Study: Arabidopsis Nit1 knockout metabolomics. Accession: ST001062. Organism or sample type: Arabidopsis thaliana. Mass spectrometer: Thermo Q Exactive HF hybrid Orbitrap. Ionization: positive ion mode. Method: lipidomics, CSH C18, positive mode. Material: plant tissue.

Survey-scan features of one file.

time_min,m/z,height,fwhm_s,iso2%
8.51,708.688,4.9e5,4,-
8.53,214.102,1.1e6,5,-
8.53,666.583,1.3e6,6,12
8.53,197.081,8.2e5,3,-
8.53,911.654,7.0e5,3,31
8.53,840.685,6.7e5,4,-
8.53,839.668,5.7e5,5,-
8.55,214.106,6.6e5,41,-
8.55,214.071,4.5e5,9,-
8.56,240.269,1.3e6,5,-
8.58,214.101,1.6e6,10,-
8.58,214.080,1.5e6,11,-
8.58,214.109,4.2e5,6,-
8.59,766.651,4.0e6,4,-
8.59,599.504,2.6e6,3,9
8.59,236.168,2.6e6,16,-
8.59,597.489,2.4e6,3,-
8.59,522.562,2.2e6,3,8
8.59,209.081,1.2e6,13,-
8.59,191.071,1.0e6,13,-
8.59,718.687,9.1e5,4,-
8.59,749.622,7.6e5,4,-
8.59,836.729,7.2e5,3,21
8.59,871.574,7.2e5,2,-
8.59,870.696,7.0e5,2,-
8.59,748.613,6.0e5,4,-
8.59,769.487,5.8e5,2,-
8.59,940.792,5.5e5,4,-
8.59,393.291,5.0e5,10,-
8.59,167.034,4.9e5,18,-
8.59,532.440,4.5e5,6,-
8.59,436.343,4.5e5,14,-
8.60,747.609,5.9e5,5,-
8.60,710.646,1.3e6,4,-
8.62,938.783,1.7e6,4,-
8.63,324.217,1.3e6,44,-
8.63,626.588,8.2e5,3,-
8.63,397.383,6.7e5,8,-
8.63,943.738,5.9e5,4,30
8.63,715.602,4.8e5,4,-
8.64,941.653,4.6e5,4,-
8.66,150.027,2.9e6,2,-
8.66,712.661,6.2e5,4,-
8.66,851.674,4.6e5,5,-
8.66,846.719,4.3e5,8,-
8.66,214.102,1.3e6,7,-
8.67,716.672,2.7e6,5,-
8.67,675.590,1.5e6,4,13
8.67,670.636,9.3e5,5,8
8.67,1040.283,8.8e5,4,100
8.67,979.758,6.3e5,4,-
8.68,635.598,6.0e5,4,-
8.68,1021.800,4.3e5,5,12
8.70,878.725,5.7e5,3,-
8.71,751.639,4.2e6,4,17
8.71,772.614,1.2e6,5,-
8.71,1016.847,1.1e6,3,31
8.71,789.595,1.1e6,4,22
8.71,191.107,6.4e5,4,-
8.71,718.684,5.6e5,4,-
8.71,750.631,1.2e6,4,-
8.71,151.076,4.4e5,3,-
8.73,920.313,1.3e6,4,-
8.73,921.314,1.2e6,4,46
8.76,619.618,2.3e6,4,-
8.76,636.646,9.9e5,3,-
8.76,758.001,5.2e5,3,-
8.76,409.383,5.8e5,3,-
8.76,279.177,4.5e5,29,-
8.78,659.611,2.0e6,3,14
8.78,680.599,5.5e5,4,-
8.78,704.635,5.4e5,3,-
8.78,862.618,4.2e5,3,18
8.79,722.703,6.9e5,4,-
8.82,1016.846,6.7e5,6,26
8.82,1021.800,6.0e5,5,22
8.82,782.646,5.6e5,3,-
8.84,860.734,1.3e6,4,26
8.85,865.689,2.2e6,4,16
8.85,1105.310,1.7e6,4,98
8.85,214.102,1.4e6,10,-
8.85,1081.310,1.4e6,5,-
8.85,1039.275,8.9e5,4,-
8.85,1057.400,7.2e5,4,-
8.85,722.666,5.7e5,2,-
8.85,1055.469,5.0e5,4,-
8.86,263.820,2.2e6,4,-
8.86,263.570,2.0e6,4,-
8.86,264.069,1.9e6,4,-
8.86,1082.311,1.9e6,4,59
8.86,263.829,1.3e6,4,-
8.86,264.319,1.2e6,4,-
8.86,263.579,1.2e6,4,-
8.86,264.078,1.2e6,4,-
8.86,1124.377,1.0e6,3,91
8.86,1040.274,9.6e5,3,48
8.86,871.679,8.1e5,5,-
8.87,160.023,7.5e5,6,-
8.87,214.109,4.3e5,19,-
8.88,233.112,6.5e5,4,-
8.88,872.682,5.2e5,5,-
8.89,163.133,1.8e6,21,-
8.89,866.728,1.2e6,6,24
8.89,214.954,4.3e5,4,-
8.89,888.766,5.7e5,3,-
8.91,599.504,1.2e6,3,-
8.91,704.635,1.1e6,7,-
8.91,397.383,1.1e6,4,-
8.91,191.071,1.1e6,4,-
8.91,209.081,1.1e6,7,-
8.92,920.770,1.1e6,3,23
8.92,913.669,1.1e6,4,27
8.92,919.750,1.0e6,4,-
8.92,708.630,6.4e5,4,-
8.92,764.635,4.2e5,8,-
8.93,962.819,8.3e5,3,-
8.93,882.734,4.9e5,3,15
8.93,914.782,4.3e5,5,-
8.93,543.493,4.2e5,4,-
8.94,214.074,7.8e5,13,-
8.96,504.515,6.0e5,4,-
8.96,705.639,5.2e5,7,-
8.98,611.556,4.3e5,9,-
9.00,317.115,5.3e5,19,-
9.00,130.161,4.5e5,13,-
9.01,940.798,1.6e6,4,29
9.01,1016.845,1.3e6,7,-
9.01,945.753,1.2e6,4,25
9.01,414.270,6.2e5,9,-
9.01,1018.852,4.4e5,7,-
9.03,129.102,4.4e5,5,-
9.04,302.145,1.8e6,10,-
9.04,1021.800,1.0e6,6,35
9.04,1017.849,9.4e5,7,-
9.06,413.267,2.5e6,10,-
9.06,756.703,5.1e5,4,-
9.08,686.646,9.9e5,3,-
9.08,854.724,5.3e5,6,-
9.08,880.739,4.3e5,6,-
9.09,1115.301,5.8e5,4,60
9.10,216.923,6.3e5,23,-
9.10,1114.302,5.1e5,4,-
9.12,688.661,8.4e5,4,-
9.13,196.180,3.3e6,3,-
9.13,805.662,2.3e6,4,-
9.13,196.431,2.0e6,3,-
9.13,196.186,2.0e6,3,-
9.13,409.383,1.8e6,4,-
9.13,341.321,1.3e6,4,-
9.13,191.071,1.3e6,4,-
9.13,196.437,1.2e6,3,-
9.13,811.745,1.2e6,4,-
9.13,327.305,1.2e6,3,-
9.13,545.509,1.1e6,4,-
9.13,744.667,1.1e6,7,-
9.13,477.446,1.1e6,3,-
9.13,847.648,1.1e6,3,35
9.13,758.681,1.1e6,3,-
9.13,217.195,1.0e6,4,-
9.13,395.368,9.0e5,4,-
9.13,191.180,9.0e5,3,-
9.13,449.415,8.9e5,3,-
9.13,259.242,8.0e5,3,-
9.13,667.619,7.5e5,3,-
9.13,599.556,7.5e5,3,-
9.13,205.195,7.4e5,4,-
9.13,546.512,6.9e5,4,-
9.13,203.180,6.6e5,3,-
9.13,273.258,6.4e5,3,-
9.13,421.383,6.4e5,3,-
9.13,231.211,6.1e5,2,-
9.13,747.607,5.9e5,3,-
9.13,479.393,5.8e5,8,-
9.13,177.164,5.4e5,4,-
9.13,1038.886,5.0e5,3,-
9.13,257.227,5.0e5,3,-
9.13,475.430,4.9e5,2,-
9.13,714.677,4.8e5,3,-
9.13,133.101,4.7e5,2,-
9.13,339.305,4.7e5,4,-
9.13,271.242,4.4e5,4,-
9.13,393.291,4.3e5,17,-
9.13,489.446,4.2e5,2,-
9.14,189.164,8.1e5,4,-
9.14,381.352,6.8e5,4,-
9.14,613.572,6.2e5,3,-
9.14,531.493,5.3e5,3,-
9.14,308.208,4.3e5,21,-
9.14,353.321,4.2e5,3,-
9.14,163.148,4.8e5,3,-
9.15,463.431,4.8e5,3,-
9.15,807.668,4.7e5,4,-
9.15,741.617,4.7e5,4,-
9.16,995.332,1.7e6,4,55
9.17,994.331,1.6e6,3,-
9.17,268.300,7.6e5,8,-
9.17,247.167,7.2e5,150,-
9.19,550.593,1.1e6,4,-
9.19,842.724,7.6e5,4,-
9.22,317.115,4.6e5,4,-
9.22,413.267,2.5e6,5,-
9.22,703.622,5.3e5,3,-
9.24,214.102,1.3e6,19,-
9.24,655.623,4.5e5,3,-
9.25,214.080,1.4e6,24,-
9.25,1198.395,4.6e5,4,-
9.27,125.699,4.7e6,3,-
9.27,125.810,2.7e6,3,-
9.27,1156.330,2.0e6,3,55
9.27,282.074,1.9e6,3,-
9.27,282.823,1.5e6,3,-
9.27,1129.171,1.3e6,3,64
9.27,1155.327,1.3e6,4,-
9.27,1179.329,1.3e6,3,-
9.27,782.718,1.1e6,5,-
9.27,1130.198,7.2e5,2,-
9.27,1130.128,4.8e5,3,-
9.27,126.032,4.6e5,3,-
9.27,125.591,2.8e6,3,-
9.27,125.480,2.7e6,3,-
9.27,125.369,2.4e6,3,-
9.27,282.574,2.3e6,3,-
9.27,282.324,2.2e6,3,-
9.27,1181.327,1.7e6,3,48
9.27,209.081,1.3e6,6,-
9.27,282.584,1.2e6,3,-
9.27,282.334,1.2e6,3,-
9.27,1129.435,1.2e6,3,58
9.27,282.084,1.0e6,3,-
9.27,1114.293,9.8e5,4,51
9.27,1131.463,9.3e5,3,-
9.27,282.834,7.9e5,3,-
9.27,1113.293,7.7e5,3,-
9.27,654.619,6.9e5,7,-
9.27,479.393,6.8e5,2,-
9.27,1130.505,5.4e5,2,-
9.28,787.580,1.8e6,4,26
9.29,191.659,2.3e6,5,-
9.29,191.665,1.6e6,4,-
9.29,191.910,1.4e6,5,-
9.29,151.076,9.8e5,4,-
9.29,829.566,7.6e5,3,-
9.29,752.635,4.8e5,3,-
9.29,304.211,8.8e5,4,-
9.31,965.839,9.2e5,3,-
9.31,191.915,9.1e5,4,-
9.31,492.405,5.7e5,6,-
9.31,978.849,5.1e5,2,-
9.31,793.662,5.1e5,3,-
9.31,599.483,4.9e5,4,-
9.31,794.681,4.3e5,3,-
9.33,873.695,2.7e6,3,18
9.33,964.836,1.3e6,3,-
9.33,915.686,1.2e6,3,30
9.33,707.654,8.1e5,6,-
9.33,922.785,7.9e5,3,-
9.33,543.493,6.8e5,3,-
9.33,167.034,5.7e5,3,-
9.33,223.685,4.4e5,4,-
9.34,880.720,1.6e6,4,-
9.34,863.692,4.2e5,4,-
9.37,885.675,5.7e5,3,-
9.38,706.651,1.2e6,7,-
9.38,920.773,9.7e5,4,-
9.38,916.798,6.4e5,3,-
9.38,947.769,5.5e5,4,-
9.38,994.860,4.2e5,5,-
9.39,925.727,5.6e5,4,-
9.42,942.813,7.0e5,4,-
9.44,141.001,4.7e6,138,-
9.44,214.102,1.5e6,20,-
9.45,214.100,1.2e6,8,-
9.47,856.741,5.4e5,4,-
9.48,160.076,8.5e5,4,-
9.49,130.161,5.1e5,9,-
9.50,232.120,1.6e6,18,-
9.50,214.074,6.9e5,20,-
9.52,999.815,4.3e5,6,-
9.54,704.709,6.3e5,4,-
9.55,727.674,2.0e6,3,18
9.55,705.712,4.9e5,3,-
9.56,1068.351,2.6e6,3,92
9.56,687.682,2.0e6,3,-
9.56,209.081,1.4e6,4,-
9.56,324.217,1.2e6,47,-
9.56,191.071,1.1e6,3,-
9.56,532.546,1.0e6,3,-
9.56,981.807,6.9e5,3,34
9.56,369.352,5.5e5,4,-
9.56,679.619,5.5e5,4,-
9.56,167.034,5.4e5,4,-
9.56,896.789,5.0e5,3,35
9.56,844.740,4.5e5,8,-
9.57,1016.845,4.2e6,4,24
9.57,1021.800,2.2e6,5,32
9.58,749.624,4.3e5,5,-
9.60,130.162,4.6e5,2,-
9.60,214.109,4.6e5,6,-
9.62,772.698,6.8e5,4,21
9.62,477.446,4.2e5,4,-
9.62,133.590,9.7e5,4,-
9.62,133.701,7.2e5,3,-
9.62,133.812,5.3e5,4,-
9.70,214.102,1.2e6,8,-
9.70,891.685,5.2e5,4,-
9.72,994.860,1.5e6,6,33
9.72,999.815,8.8e5,7,25
9.72,917.701,7.6e5,6,24
9.72,966.851,6.4e5,3,-
9.74,214.102,1.4e6,9,-
9.74,727.702,4.9e5,4,-
9.75,731.654,1.2e6,4,19
9.76,726.698,9.8e5,4,-
9.79,927.743,3.8e6,5,20
9.79,679.619,4.8e5,9,-
9.83,966.828,9.8e5,4,18
9.83,970.845,6.3e5,4,30
9.83,130.161,4.4e5,21,-
9.84,817.760,5.1e5,3,28
9.84,214.035,4.2e5,9,-
9.86,857.752,7.8e5,5,-
9.86,682.651,1.8e6,7,13
9.86,858.756,7.7e5,4,-
9.87,163.133,1.9e6,58,-
9.87,687.607,8.7e5,4,-
9.88,150.027,3.4e6,11,-
9.89,812.729,2.2e6,4,17
9.89,545.509,9.7e5,4,-
9.89,817.685,8.7e5,4,-
9.89,411.786,5.1e5,4,-
9.89,279.145,5.0e5,15,-
9.91,695.575,4.9e6,4,15
9.91,297.258,5.0e5,4,-
9.92,664.604,5.3e5,4,-
9.92,369.352,4.6e5,4,-
9.93,1142.370,2.2e6,3,-
9.94,203.180,5.8e5,3,-
9.94,725.564,4.8e5,5,11
9.99,131.163,2.5e6,9,-
9.99,214.102,1.5e6,14,-
10.01,545.509,3.9e6,3,7
10.01,413.267,3.6e6,21,-
10.01,817.685,1.3e6,2,15
10.01,774.713,1.1e6,3,22
10.01,477.446,8.4e5,3,-
10.01,317.115,6.5e5,7,-
10.01,779.669,5.5e5,3,-
10.01,812.729,5.2e5,3,-
10.01,279.174,4.4e5,9,-
10.01,130.161,4.4e5,6,-
10.05,893.701,5.4e5,5,-
10.05,323.197,5.3e5,18,-
10.06,852.715,6.5e5,4,-
10.06,942.850,5.0e5,5,-
10.07,846.756,2.3e6,4,-
10.09,279.153,8.6e5,10,-
10.09,851.711,8.2e5,5,-
10.09,129.102,5.3e5,114,-
10.09,919.716,5.1e5,5,-
10.09,683.575,3.6e6,3,-
10.09,704.635,2.6e6,3,13
10.09,409.383,2.6e6,3,-
10.09,209.081,1.9e6,4,-
10.09,709.591,1.8e6,3,13
10.09,191.071,1.3e6,5,-
10.09,1016.836,1.2e6,3,-
10.09,670.651,1.2e6,3,18
10.09,839.669,7.1e5,3,10
10.09,968.865,6.2e5,3,-
10.09,920.719,5.0e5,4,-
10.09,1021.791,4.4e5,4,-
10.09,848.763,4.2e5,5,-
10.12,723.606,3.6e6,3,12
10.12,1015.832,2.9e6,5,-
10.12,684.578,1.9e6,3,-
10.12,1019.784,1.6e6,9,-
10.12,1022.892,1.2e6,6,32
10.12,747.609,8.2e5,4,-
10.14,141.001,4.0e6,7,-
10.14,214.101,1.2e6,12,-
10.16,945.732,7.9e5,4,29
10.16,995.886,6.9e5,3,-
10.16,994.883,6.5e5,3,-
10.16,1027.847,5.5e5,6,42
10.17,952.826,6.3e5,7,-
10.19,681.634,7.3e5,4,-
10.20,687.649,1.2e6,3,-
10.22,130.162,4.8e5,6,-
10.22,1014.829,3.3e6,4,-
10.22,686.646,2.8e6,4,-
10.22,790.781,1.8e6,3,24
10.22,719.692,1.0e6,3,15
10.22,414.270,8.6e5,6,-
10.22,397.368,8.4e5,4,-
10.22,425.802,7.3e5,4,-
10.23,950.819,1.6e6,4,-
10.23,955.774,7.6e5,3,11
10.23,749.624,4.6e5,5,-
10.25,214.102,1.4e6,8,-
10.25,214.106,6.7e5,18,-
